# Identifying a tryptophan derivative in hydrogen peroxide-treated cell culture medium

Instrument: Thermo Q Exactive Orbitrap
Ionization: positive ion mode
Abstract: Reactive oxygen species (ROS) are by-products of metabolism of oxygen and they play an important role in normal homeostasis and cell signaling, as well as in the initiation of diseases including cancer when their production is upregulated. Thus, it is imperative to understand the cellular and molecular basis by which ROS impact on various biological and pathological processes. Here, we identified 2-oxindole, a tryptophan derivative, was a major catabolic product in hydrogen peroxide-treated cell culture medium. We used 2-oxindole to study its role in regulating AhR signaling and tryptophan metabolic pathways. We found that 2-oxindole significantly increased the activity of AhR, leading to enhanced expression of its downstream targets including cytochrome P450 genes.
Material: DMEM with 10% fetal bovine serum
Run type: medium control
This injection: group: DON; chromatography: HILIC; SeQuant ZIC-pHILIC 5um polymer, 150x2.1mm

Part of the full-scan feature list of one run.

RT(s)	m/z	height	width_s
753	289.1610	2.8e4	14
756	379.0369	3.1e4	13
756	303.1765	2.9e4	14
757	335.0729	2.7e5	11
757	293.0833	1.0e5	11
757	357.0546	7.2e4	11
757	156.0407	4.5e4	21
757	331.1466	4.1e4	14
757	176.0914	3.8e4	35
757	234.1441	3.3e4	13
757	144.9500	3.1e4	42
757	261.1549	2.6e4	11
759	309.1647	1.5e5	13
759	194.1019	8.8e4	21
759	212.0379	5.8e4	21
760	130.0499	2.0e5	6
760	132.0767	1.8e5	6
760	203.0520	1.7e5	6
760	85.0420	1.3e5	6
760	419.3144	6.7e4	745
760	118.0614	5.9e4	11
760	122.0847	4.9e4	6
760	212.1496	4.6e4	22
760	160.1805	4.0e4	150
760	275.1704	3.4e4	14
761	290.1450	2.9e4	13
764	106.0672	4.5e4	6
764	106.1070	3.5e4	21
764	156.0418	3.3e4	14
766	162.9289	7.0e4	57
766	304.1606	4.2e4	28
766	278.9023	3.0e4	60
767	203.9551	5.7e4	53
767	295.1492	5.2e4	18
767	311.1094	3.8e4	11
767	136.9497	2.8e4	48
769	122.0065	1.1e5	59
769	202.9211	6.3e4	59
770	120.9725	8.1e4	50
770	186.9436	6.0e4	106
770	310.1123	4.3e4	11
770	197.0079	4.1e4	107
771	232.1398	1.5e5	17
771	158.1286	3.3e4	24
771	165.0495	2.6e4	11
773	101.1078	3.7e4	21
777	218.1242	3.1e4	13
781	584.0879	9.8e4	16
781	204.1338	5.7e4	16
781	589.0434	5.0e4	14
781	405.0085	4.5e4	17
781	262.1501	3.2e4	16
783	193.0943	7.3e4	77
784	276.1545	2.8e4	20
785	212.1511	4.7e4	48
787	383.1149	1.3e5	11
787	198.0968	1.3e5	11
787	244.0661	1.1e5	14
787	301.0698	9.5e4	14
787	260.0433	9.3e4	14
787	259.0093	5.7e4	14
787	285.0922	5.4e4	14
787	219.0259	4.6e4	17
787	399.0800	3.7e4	11
787	281.0290	3.7e4	16
787	383.1031	2.9e4	11
787	280.9912	2.7e4	17
788	243.0318	1.2e5	14
788	300.0357	7.8e4	14
788	164.9812	6.4e4	149
788	265.0136	4.2e4	15
788	225.0339	3.9e4	14
790	105.0428	3.8e4	90
790	203.0006	2.9e4	14
791	212.0397	4.3e4	18
798	121.9581	3.2e4	193
799	144.9275	5.4e4	100
799	289.1609	3.2e4	14
799	115.0869	3.1e4	31
799	143.0484	2.9e4	112
801	180.0441	1.2e5	149
801	162.9842	1.2e5	156
801	86.0970	9.4e4	22
801	120.9725	7.4e4	45
801	96.9578	6.1e4	49
801	157.0282	3.2e4	102
801	78.9563	2.7e4	112
802	160.1442	6.4e4	21
802	168.9458	2.9e4	109
802	441.1445	2.6e4	16
804	346.1757	2.5e4	16
805	116.0022	3.6e4	152
807	161.1282	3.1e5	36
808	295.1492	2.0e5	14
808	144.1019	6.6e4	39
808	169.1424	3.1e4	38
809	317.1789	1.3e5	14
809	291.1541	7.1e4	14
809	331.1466	3.9e4	15
809	520.2525	2.8e4	14
